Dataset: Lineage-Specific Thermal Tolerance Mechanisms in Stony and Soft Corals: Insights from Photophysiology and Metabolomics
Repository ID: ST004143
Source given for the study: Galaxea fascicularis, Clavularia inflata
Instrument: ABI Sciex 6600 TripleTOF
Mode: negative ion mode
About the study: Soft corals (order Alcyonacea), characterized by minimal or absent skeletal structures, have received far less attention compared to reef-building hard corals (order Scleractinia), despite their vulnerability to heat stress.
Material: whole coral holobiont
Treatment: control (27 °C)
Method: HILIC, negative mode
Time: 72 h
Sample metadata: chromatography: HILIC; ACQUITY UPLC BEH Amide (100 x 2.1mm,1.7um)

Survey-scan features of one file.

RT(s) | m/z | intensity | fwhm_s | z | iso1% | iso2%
96 | 1059.5505 | 5.2e3 | 14 | 1 | 55 | -
96 | 318.2149 | 4.7e3 | 9 | - | - | -
96 | 311.1737 | 4.0e3 | 4 | - | - | -
96 | 598.2755 | 3.9e3 | 12 | - | - | -
96 | 417.2245 | 3.6e3 | 5 | - | - | -
96 | 382.2660 | 2.9e3 | 11 | - | - | -
96 | 589.2837 | 6.0e3 | 12 | - | - | -
96 | 737.4137 | 5.1e3 | 19 | - | - | -
96 | 497.2725 | 4.5e3 | 9 | - | - | -
96 | 923.5440 | 4.1e3 | 14 | - | - | -
96 | 299.1994 | 4.0e3 | 5 | - | - | -
96 | 973.5511 | 3.0e3 | 16 | - | - | -
97 | 1020.5541 | 3.0e4 | 31 | - | - | -
97 | 485.2732 | 2.9e4 | 9 | 1 | 26 | -
97 | 523.3066 | 1.3e4 | 6 | - | - | -
97 | 499.2667 | 6.0e3 | 10 | 1 | 43 | -
97 | 1036.5543 | 5.3e3 | 19 | - | - | -
97 | 181.0865 | 3.3e3 | 16 | - | - | -
97 | 567.2961 | 2.9e3 | 4 | - | - | -
98 | 463.2893 | 1.7e4 | 9 | - | - | -
98 | 277.1436 | 9.3e3 | 20 | - | - | -
98 | 394.2278 | 7.5e3 | 41 | - | - | -
98 | 881.4413 | 4.2e3 | 9 | - | - | -
98 | 392.1464 | 3.8e3 | 10 | - | - | -
98 | 883.4533 | 2.6e3 | 6 | - | - | -
98 | 666.2736 | 2.4e3 | 3 | - | - | -
98 | 278.0879 | 3.7e3 | 17 | - | - | -
98 | 774.5381 | 2.7e3 | 12 | - | - | -
98 | 1033.5396 | 2.5e3 | 12 | - | - | -
99 | 203.0559 | 1.9e4 | 58 | - | - | -
99 | 219.0506 | 6.7e3 | 51 | - | - | -
99 | 531.2737 | 3.3e3 | 14 | - | - | -
100 | 201.1492 | 3.1e4 | 5 | 1 | 12 | -
100 | 515.2849 | 7.3e3 | 11 | - | - | -
100 | 304.0782 | 4.6e3 | 10 | - | - | -
100 | 163.0497 | 3.7e3 | 59 | - | - | -
100 | 225.0353 | 3.3e3 | 18 | - | - | -
100 | 251.1280 | 2.8e3 | 9 | - | - | -
100 | 835.5212 | 2.6e3 | 5 | - | - | -
100 | 277.0592 | 9.6e3 | 10 | - | - | -
100 | 481.2554 | 7.8e3 | 16 | - | - | -
100 | 295.1540 | 7.4e3 | 19 | - | - | -
100 | 577.3022 | 5.6e3 | 20 | - | - | -
100 | 239.0700 | 5.4e3 | 28 | - | - | -
100 | 301.1026 | 5.3e3 | 10 | - | - | -
100 | 908.5471 | 5.2e3 | 18 | - | - | -
100 | 279.0563 | 4.6e3 | 9 | - | - | -
100 | 965.5032 | 4.6e3 | 22 | - | - | -
100 | 905.5297 | 4.4e3 | 36 | - | - | -
100 | 1003.5605 | 4.3e3 | 19 | 1 | 77 | -
100 | 415.1995 | 4.3e3 | 35 | - | - | -
100 | 1037.5582 | 3.5e3 | 14 | - | - | -
100 | 355.1861 | 3.4e3 | 11 | - | - | -
100 | 1043.5902 | 3.1e3 | 8 | - | - | -
100 | 855.4259 | 2.9e3 | 5 | - | - | -
100 | 454.2058 | 2.7e3 | 10 | - | - | -
100 | 378.1935 | 2.6e3 | 4 | - | - | -
101 | 955.5411 | 2.8e4 | 37 | 1 | 57 | -
101 | 535.3023 | 2.8e4 | 17 | 1 | 33 | -
101 | 967.5178 | 2.2e4 | 29 | 1 | 58 | -
101 | 1015.5614 | 1.4e4 | 25 | - | - | -
101 | 996.5416 | 1.4e4 | 26 | - | - | -
101 | 970.5334 | 9.0e3 | 24 | 1 | 74 | -
101 | 623.3408 | 8.1e3 | 8 | 1 | 44 | -
101 | 522.2684 | 5.8e3 | 4 | - | - | -
102 | 673.3421 | 1.1e4 | 22 | - | - | -
102 | 563.3226 | 1.1e4 | 8 | - | - | -
102 | 267.1455 | 6.6e3 | 14 | - | - | -
102 | 171.1019 | 6.2e3 | 29 | - | - | -
102 | 983.5716 | 5.9e3 | 35 | - | - | -
102 | 943.5321 | 3.7e3 | 21 | 1 | 56 | 103
102 | 446.2006 | 3.5e3 | 9 | - | - | -
102 | 478.2907 | 3.2e3 | 4 | - | - | -
102 | 129.0555 | 2.7e3 | 4 | - | - | -
102 | 327.2311 | 2.3e3 | 5 | - | - | -
102 | 929.5254 | 1.6e4 | 32 | 1 | 53 | -
102 | 399.1965 | 6.7e3 | 17 | - | - | -
102 | 355.0789 | 5.9e3 | 10 | - | - | -
102 | 641.3152 | 5.4e3 | 12 | - | - | -
102 | 943.5434 | 3.8e3 | 17 | 1 | 54 | 100
102 | 157.0867 | 3.7e3 | 10 | - | - | -
102 | 429.1873 | 3.6e3 | 5 | - | - | -
102 | 527.2531 | 3.2e3 | 11 | - | - | -
102 | 913.5774 | 2.6e3 | 8 | - | - | -
102 | 197.0205 | 2.5e3 | 17 | - | - | -
103 | 969.5292 | 1.7e4 | 30 | - | - | -
103 | 600.3006 | 1.6e4 | 12 | - | - | -
103 | 476.2760 | 1.1e4 | 50 | - | - | -
103 | 700.3642 | 7.1e3 | 20 | - | - | -
103 | 141.0915 | 3.8e3 | 3 | - | - | -
103 | 843.4881 | 3.7e3 | 7 | - | - | -
103 | 322.1734 | 3.5e3 | 5 | - | - | -
103 | 185.0813 | 2.6e3 | 5 | - | - | -
104 | 597.3251 | 2.9e4 | 10 | 1 | 41 | -
104 | 187.0971 | 2.6e4 | 7 | 1 | 9 | -
104 | 746.5114 | 1.3e4 | 10 | 1 | 58 | -
104 | 331.1399 | 1.2e4 | 7 | - | - | -
104 | 151.0758 | 9.3e3 | 5 | - | - | -
104 | 349.1506 | 7.9e3 | 7 | - | - | -
104 | 125.0969 | 7.9e3 | 5 | - | - | -
104 | 679.3685 | 7.2e3 | 7 | - | - | -
104 | 186.0229 | 5.8e3 | 8 | - | - | -
104 | 313.1289 | 4.8e3 | 12 | - | - | -
104 | 382.2674 | 3.2e3 | 5 | - | - | -
104 | 258.0613 | 2.8e3 | 10 | - | - | -
104 | 172.0020 | 2.7e3 | 5 | - | - | -
105 | 697.3761 | 1.8e4 | 5 | 1 | 29 | -
105 | 934.5592 | 1.1e4 | 22 | - | - | -
105 | 681.3714 | 9.6e3 | 3 | - | - | -
105 | 989.5473 | 7.5e3 | 29 | 1 | 63 | -
105 | 911.5682 | 7.4e3 | 21 | - | - | -
105 | 961.5806 | 3.9e3 | 37 | - | - | -
105 | 180.0664 | 3.7e3 | 11 | - | - | -
105 | 421.1866 | 3.3e3 | 22 | - | - | -
105 | 269.0977 | 3.0e3 | 4 | - | - | -
105 | 583.3093 | 2.9e3 | 18 | - | - | -
105 | 287.0770 | 1.9e4 | 14 | 1 | 18 | -
105 | 457.3302 | 1.5e4 | 7 | 1 | 29 | -
105 | 453.2997 | 4.5e3 | 5 | - | - | -
105 | 902.5732 | 3.9e3 | 13 | - | - | -
105 | 928.5803 | 3.1e3 | 10 | - | - | -
105 | 359.1507 | 2.6e3 | 8 | - | - | -
106 | 391.2111 | 3.1e4 | 32 | - | - | -
106 | 265.1113 | 2.2e4 | 5 | - | - | -
106 | 277.1078 | 1.9e4 | 5 | 1 | 22 | -
106 | 455.3147 | 8.6e3 | 7 | - | - | -
106 | 661.3548 | 5.9e3 | 10 | - | - | -
106 | 239.0646 | 5.3e3 | 5 | - | - | -
106 | 382.0981 | 4.9e3 | 12 | - | - | -
106 | 807.4898 | 3.7e3 | 12 | - | - | -
106 | 266.1110 | 3.5e3 | 3 | - | - | -
106 | 737.5309 | 3.5e3 | 19 | - | - | -
106 | 788.5275 | 2.8e3 | 10 | - | - | -
106 | 540.2761 | 2.4e3 | 7 | - | - | -
107 | 933.5522 | 2.4e4 | 33 | - | - | -
107 | 221.1176 | 1.8e4 | 8 | 1 | 16 | -
107 | 427.2193 | 1.0e4 | 11 | - | - | -
107 | 907.5418 | 8.5e3 | 32 | - | - | -
107 | 177.1281 | 7.5e3 | 7 | - | - | -
107 | 822.6414 | 5.3e3 | 6 | - | - | -
107 | 339.1439 | 5.1e3 | 18 | - | - | -
107 | 724.3521 | 4.4e3 | 7 | - | - | -
107 | 912.5757 | 4.3e3 | 14 | - | - | -
107 | 552.3420 | 4.1e3 | 8 | - | - | -
107 | 906.5478 | 3.7e3 | 7 | - | - | -
107 | 765.5236 | 3.5e3 | 3 | - | - | -
107 | 401.1787 | 3.3e3 | 10 | - | - | -
107 | 531.2726 | 3.2e3 | 6 | - | - | -
107 | 273.1855 | 1.5e4 | 8 | - | - | -
107 | 824.6577 | 1.2e4 | 7 | 1 | 45 | -
107 | 930.6069 | 1.1e4 | 8 | - | - | -
107 | 271.2063 | 7.5e3 | 8 | - | - | -
107 | 227.1283 | 7.1e3 | 3 | - | - | -
107 | 425.2136 | 6.0e3 | 19 | - | - | -
107 | 553.2723 | 6.0e3 | 6 | - | - | -
107 | 806.6097 | 5.0e3 | 7 | - | - | -
107 | 474.2599 | 4.8e3 | 46 | - | - | -
107 | 885.6369 | 4.8e3 | 13 | - | - | -
107 | 697.3318 | 4.4e3 | 10 | - | - | -
107 | 888.6487 | 3.9e3 | 5 | - | - | -
107 | 675.3403 | 3.3e3 | 3 | - | - | -
107 | 254.0961 | 2.4e3 | 3 | - | - | -
108 | 319.2268 | 2.0e4 | 4 | - | - | -
108 | 355.2484 | 1.8e4 | 3 | - | - | -
108 | 594.2914 | 1.5e4 | 5 | 1 | 42 | -
108 | 429.2987 | 1.3e4 | 9 | - | - | -
108 | 345.1697 | 1.0e4 | 42 | - | - | -
108 | 910.5611 | 7.9e3 | 31 | - | - | -
108 | 256.0847 | 7.9e3 | 5 | - | - | -
108 | 379.1756 | 7.4e3 | 33 | - | - | -
108 | 397.2567 | 6.9e3 | 14 | - | - | -
108 | 677.3648 | 3.8e3 | 16 | - | - | -
108 | 593.3101 | 3.8e3 | 4 | - | - | -
108 | 327.1581 | 3.1e3 | 12 | - | - | -
108 | 259.0610 | 2.9e3 | 9 | - | - | -
108 | 293.1375 | 2.8e3 | 8 | - | - | -
108 | 919.5831 | 2.7e3 | 5 | - | - | -
108 | 347.1442 | 2.3e3 | 4 | - | - | -
109 | 868.6464 | 3.1e4 | 5 | 1 | 59 | -
109 | 914.6549 | 2.1e4 | 7 | 1 | 50 | 15
109 | 912.6390 | 1.2e4 | 7 | 1 | 75 | -
109 | 596.3036 | 1.1e4 | 5 | - | - | -
109 | 900.6381 | 1.1e4 | 8 | 1 | 53 | -
109 | 423.1976 | 1.0e4 | 12 | - | - | -
109 | 895.6591 | 8.9e3 | 4 | - | - | -
109 | 893.6418 | 6.8e3 | 3 | - | - | -
109 | 847.5208 | 4.2e3 | 5 | - | - | -
109 | 550.3276 | 4.2e3 | 9 | - | - | -
109 | 225.1126 | 3.4e3 | 13 | - | - | -
109 | 331.1908 | 1.7e4 | 4 | - | - | -
109 | 413.1800 | 1.7e4 | 21 | 1 | 20 | -
109 | 313.1804 | 1.2e4 | 3 | - | - | -
109 | 1016.5632 | 8.6e3 | 26 | - | - | -
109 | 879.6255 | 6.8e3 | 9 | - | - | -
109 | 427.2830 | 6.3e3 | 8 | - | - | -
109 | 84.0090 | 5.6e3 | 20 | - | - | -
109 | 1042.5711 | 3.3e3 | 5 | - | - | -
109 | 243.1750 | 2.8e3 | 5 | - | - | -
110 | 305.1752 | 2.4e4 | 36 | 1 | 21 | -
110 | 399.1888 | 8.1e3 | 18 | - | - | -
110 | 938.5642 | 7.9e3 | 10 | - | - | -
110 | 881.6420 | 7.5e3 | 6 | - | - | -
110 | 325.2003 | 4.8e3 | 11 | - | - | -
110 | 1118.8403 | 3.4e3 | 3 | - | - | -
111 | 373.2005 | 2.3e4 | 5 | 1 | 25 | -
111 | 886.6261 | 2.2e4 | 7 | 1 | 67 | -
111 | 363.1803 | 2.2e4 | 29 | 1 | 26 | -
111 | 323.1857 | 1.7e4 | 9 | 1 | 23 | -
111 | 867.6261 | 1.2e4 | 4 | - | - | -
111 | 849.4670 | 8.3e3 | 8 | 1 | 57 | -
111 | 430.2069 | 6.4e3 | 5 | - | - | -
111 | 264.0723 | 5.9e3 | 26 | - | - | -
111 | 197.0808 | 4.6e3 | 5 | - | - | -
111 | 546.2970 | 4.5e3 | 3 | - | - | -
111 | 1036.5572 | 3.6e3 | 9 | - | - | -
111 | 426.1757 | 3.4e3 | 10 | - | - | -
111 | 182.0487 | 2.9e4 | 11 | 1 | 9 | -
111 | 521.2861 | 2.5e4 | 11 | 1 | 35 | -
111 | 768.5982 | 1.4e4 | 6 | 1 | 45 | -
111 | 397.1850 | 1.4e4 | 17 | 1 | 26 | -
111 | 781.5949 | 8.2e3 | 13 | - | - | -
111 | 303.1594 | 7.7e3 | 9 | - | - | -
111 | 878.6178 | 6.8e3 | 8 | - | - | -
111 | 523.3051 | 5.4e3 | 9 | - | - | -
111 | 327.1625 | 4.9e3 | 4 | - | - | -
111 | 904.5845 | 3.9e3 | 9 | - | - | -
111 | 296.0812 | 3.8e3 | 9 | - | - | -
111 | 382.1928 | 3.4e3 | 9 | - | - | -
111 | 369.1595 | 3.1e3 | 4 | - | - | -
111 | 129.0554 | 2.9e3 | 38 | - | - | -
111 | 263.1287 | 2.9e3 | 3 | - | - | -
111 | 589.2819 | 2.6e3 | 4 | - | - | -
111 | 191.1074 | 2.4e3 | 3 | - | - | -
112 | 334.2096 | 3.0e4 | 4 | - | - | -
112 | 817.5763 | 2.4e4 | 7 | - | - | -
112 | 321.1700 | 1.7e4 | 18 | 1 | 20 | -
112 | 815.6051 | 8.1e3 | 5 | - | - | -
112 | 880.6311 | 8.1e3 | 11 | - | - | -
112 | 407.2060 | 8.1e3 | 39 | - | - | -
112 | 793.5493 | 6.8e3 | 15 | - | - | -
112 | 892.6069 | 5.7e3 | 9 | 1 | 51 | -
112 | 245.0310 | 3.8e3 | 11 | - | - | -
112 | 428.1900 | 3.7e3 | 17 | - | - | -
112 | 353.1608 | 2.5e3 | 24 | - | - | -
112 | 300.0750 | 2.4e3 | 4 | - | - | -
113 | 896.6226 | 1.5e4 | 7 | 1 | 58 | 92
113 | 405.1896 | 5.1e3 | 46 | - | - | -
113 | 497.2736 | 4.4e3 | 6 | - | - | -
113 | 938.6451 | 3.5e3 | 9 | - | - | -
113 | 357.2037 | 2.6e3 | 6 | - | - | -
113 | 850.5942 | 2.9e4 | 7 | 1 | 66 | -
113 | 317.2115 | 2.5e4 | 7 | 1 | 19 | -
113 | 273.2219 | 1.2e4 | 4 | - | - | -
113 | 515.2842 | 1.2e4 | 4 | - | - | -
113 | 371.1915 | 9.8e3 | 5 | - | - | -
113 | 894.6078 | 9.3e3 | 5 | 1 | 46 | -
113 | 488.2672 | 8.7e3 | 4 | - | - | -
113 | 256.0855 | 8.2e3 | 11 | - | - | -
113 | 1102.8037 | 7.3e3 | 3 | 1 | 54 | -
113 | 532.2916 | 7.2e3 | 7 | - | - | -
113 | 417.2255 | 6.5e3 | 5 | - | - | -
113 | 1062.7771 | 5.0e3 | 3 | - | - | -
113 | 168.0157 | 4.3e3 | 7 | - | - | -
113 | 279.1226 | 3.0e3 | 15 | - | - | -
113 | 1100.7867 | 2.6e3 | 5 | - | - | -
113 | 390.1982 | 2.6e3 | 9 | - | - | -
114 | 786.5713 | 3.0e4 | 5 | 1 | 52 | 16
114 | 138.0223 | 2.8e4 | 9 | - | - | -
114 | 152.0378 | 1.5e4 | 9 | - | - | -
114 | 867.5865 | 1.1e4 | 7 | - | - | -
114 | 805.5569 | 5.7e3 | 5 | - | - | -
114 | 212.0594 | 5.1e3 | 8 | - | - | -
114 | 319.1545 | 4.1e3 | 58 | - | - | -
114 | 444.2589 | 3.9e3 | 10 | - | - | -
114 | 347.1440 | 3.2e3 | 23 | - | - | -
114 | 837.5894 | 2.8e3 | 5 | - | - | -
115 | 864.5746 | 2.4e4 | 7 | 1 | 53 | -
115 | 811.5642 | 1.2e4 | 9 | - | - | -
115 | 841.5972 | 7.6e3 | 4 | - | - | -
115 | 409.2214 | 6.8e3 | 39 | - | - | -
115 | 248.0166 | 5.1e3 | 28 | - | - | -
115 | 413.2523 | 4.3e3 | 8 | - | - | -
115 | 903.5846 | 3.1e3 | 3 | - | - | -
115 | 890.5868 | 2.8e3 | 12 | - | - | -
115 | 868.5931 | 3.0e4 | 6 | 1 | 54 | 98
115 | 812.5663 | 2.3e4 | 7 | 1 | 66 | -
115 | 816.5519 | 1.1e4 | 6 | - | - | -
115 | 810.5676 | 1.0e4 | 7 | - | - | -
115 | 223.1336 | 7.1e3 | 7 | - | - | -
115 | 337.1652 | 5.9e3 | 49 | - | - | -
115 | 551.2846 | 2.4e3 | 7 | - | - | -
115 | 500.2738 | 2.4e3 | 8 | - | - | -
116 | 775.5313 | 3.0e4 | 6 | 1 | 58 | -
116 | 307.1907 | 2.8e4 | 18 | 1 | 21 | -
116 | 866.5867 | 1.7e4 | 8 | - | - | -
116 | 772.5556 | 1.5e4 | 6 | 1 | 51 | 41
116 | 87.0087 | 8.5e3 | 26 | - | - | -
116 | 323.0185 | 7.2e3 | 14 | - | - | -
116 | 681.4837 | 6.6e3 | 7 | 1 | 54 | -
116 | 809.5773 | 5.7e3 | 7 | - | - | -
116 | 707.4989 | 5.4e3 | 8 | 1 | 58 | -
116 | 740.5026 | 3.7e3 | 4 | - | - | -
116 | 477.2799 | 3.7e3 | 40 | - | - | -
116 | 709.5152 | 3.6e3 | 8 | - | - | -
116 | 617.3560 | 3.5e3 | 9 | - | - | -
116 | 634.3402 | 3.4e3 | 3 | - | - | -
116 | 607.3208 | 3.4e3 | 3 | - | - | -
116 | 507.2701 | 3.1e3 | 10 | - | - | -
116 | 710.5172 | 3.1e3 | 7 | - | - | -
116 | 754.5039 | 2.7e3 | 4 | - | - | -
116 | 705.4836 | 2.5e3 | 3 | - | - | -
116 | 238.0107 | 2.4e3 | 9 | - | - | -
116 | 297.1800 | 2.4e3 | 3 | - | - | -
116 | 795.5589 | 2.4e3 | 5 | - | - | -
117 | 910.6091 | 1.1e4 | 8 | - | - | -
117 | 766.5614 | 9.4e3 | 7 | 1 | 32 | -
117 | 369.2248 | 5.9e3 | 18 | - | - | -
117 | 797.5515 | 5.9e3 | 7 | - | - | -
117 | 272.0770 | 5.5e3 | 27 | - | - | -
117 | 148.0071 | 4.0e3 | 32 | - | - | -
117 | 267.0706 | 4.0e3 | 16 | - | - | -
117 | 380.2516 | 3.9e3 | 17 | - | - | -
117 | 858.6072 | 3.3e4 | 15 | 1 | 51 | 38
117 | 802.5523 | 3.2e4 | 8 | 1 | 48 | -
117 | 840.5774 | 1.9e4 | 5 | - | - | -
117 | 838.5648 | 1.5e4 | 7 | 1 | 53 | -
117 | 155.0708 | 1.2e4 | 7 | - | - | -
117 | 908.5939 | 1.2e4 | 5 | - | - | -
117 | 862.5725 | 5.7e3 | 9 | 1 | 44 | -
117 | 485.2369 | 4.3e3 | 8 | - | - | -
117 | 793.5394 | 4.1e3 | 11 | - | - | -
117 | 679.4686 | 3.7e3 | 5 | - | - | -
117 | 137.0605 | 3.5e3 | 24 | - | - | -
117 | 940.5908 | 3.5e3 | 18 | 1 | 87 | 77
117 | 849.5786 | 2.8e3 | 5 | - | - | -
117 | 734.5134 | 2.7e3 | 4 | - | - | -
118 | 909.5566 | 1.4e4 | 35 | - | - | -
118 | 619.3708 | 1.3e4 | 8 | - | - | -
118 | 842.5814 | 1.1e4 | 8 | 1 | 54 | -
118 | 267.1241 | 9.0e3 | 22 | - | - | -
118 | 861.5961 | 8.6e3 | 9 | - | - | -
118 | 844.5955 | 8.5e3 | 9 | - | - | -
118 | 794.5556 | 6.7e3 | 7 | - | - | -
118 | 912.5967 | 6.2e3 | 3 | - | - | -
118 | 242.1756 | 5.3e3 | 5 | - | - | -
118 | 796.5479 | 5.1e3 | 7 | - | - | -
118 | 972.5539 | 4.8e3 | 7 | - | - | -
118 | 836.5621 | 4.2e3 | 5 | - | - | -
118 | 886.6062 | 3.7e3 | 5 | - | - | -
118 | 765.5467 | 3.6e3 | 4 | - | - | -
118 | 914.5827 | 3.3e3 | 9 | - | - | -
118 | 740.5108 | 3.0e3 | 8 | - | - | -
118 | 183.1023 | 2.7e3 | 10 | - | - | -
118 | 889.5853 | 2.7e3 | 10 | - | - | -
118 | 225.0335 | 2.5e3 | 4 | - | - | -
118 | 768.5350 | 2.4e3 | 5 | - | - | -
119 | 832.5864 | 1.7e4 | 10 | - | - | -
119 | 861.5865 | 7.6e3 | 6 | - | - | -
119 | 834.5756 | 5.4e3 | 7 | 1 | 64 | -
119 | 798.5620 | 1.5e4 | 8 | 1 | 52 | -
119 | 1019.5554 | 1.5e4 | 9 | - | - | -
119 | 185.0454 | 6.6e3 | 47 | - | - | -
119 | 309.2053 | 4.6e3 | 14 | - | - | -
119 | 226.0129 | 4.3e3 | 19 | - | - | -
119 | 885.6169 | 2.5e3 | 5 | - | - | -
120 | 814.5575 | 1.7e4 | 7 | - | - | -
120 | 483.2707 | 1.4e4 | 10 | 1 | 25 | -
120 | 607.1819 | 9.2e3 | 18 | 1 | 54 | 32
120 | 190.0353 | 5.0e3 | 29 | - | - | -
120 | 808.5879 | 4.4e3 | 5 | - | - | -
120 | 739.4292 | 3.8e3 | 9 | - | - | -
120 | 738.5063 | 3.7e3 | 8 | - | - | -
120 | 943.5511 | 3.6e3 | 6 | 1 | 62 | -
120 | 581.2507 | 2.9e3 | 6 | - | - | -
121 | 667.2036 | 2.7e4 | 33 | 1 | 56 | 34
121 | 812.5478 | 2.4e4 | 5 | 1 | 55 | -
121 | 804.6066 | 2.3e4 | 4 | - | - | -
121 | 527.2535 | 1.4e4 | 8 | - | - | -
121 | 816.5682 | 1.2e4 | 6 | - | - | -
121 | 806.5847 | 8.1e3 | 8 | - | - | -
121 | 819.5876 | 5.3e3 | 6 | - | - | -
121 | 670.1989 | 4.1e3 | 14 | - | - | -
121 | 820.5725 | 3.5e3 | 9 | - | - | -
121 | 549.2868 | 3.4e3 | 14 | - | - | -
121 | 973.5539 | 3.3e3 | 21 | - | - | -
121 | 887.5735 | 3.2e3 | 13 | - | - | -
121 | 506.2205 | 3.1e3 | 6 | - | - | -
121 | 228.0073 | 2.7e3 | 14 | - | - | -
121 | 285.0452 | 2.5e3 | 12 | - | - | -
121 | 482.2584 | 2.5e3 | 6 | - | - | -
121 | 947.5616 | 2.5e3 | 4 | - | - | -
121 | 912.5670 | 2.4e3 | 5 | - | - | -
121 | 155.0398 | 2.3e3 | 19 | - | - | -
121 | 213.0071 | 2.3e3 | 10 | - | - | -
122 | 76.9700 | 1.2e4 | 46 | - | - | -
122 | 94.9807 | 5.8e3 | 46 | - | - | -
122 | 554.2765 | 5.5e3 | 13 | - | - | -
122 | 1104.5547 | 5.2e3 | 6 | 1 | 57 | -
122 | 309.1335 | 5.2e3 | 39 | - | - | -
122 | 970.5752 | 5.0e3 | 6 | - | - | -
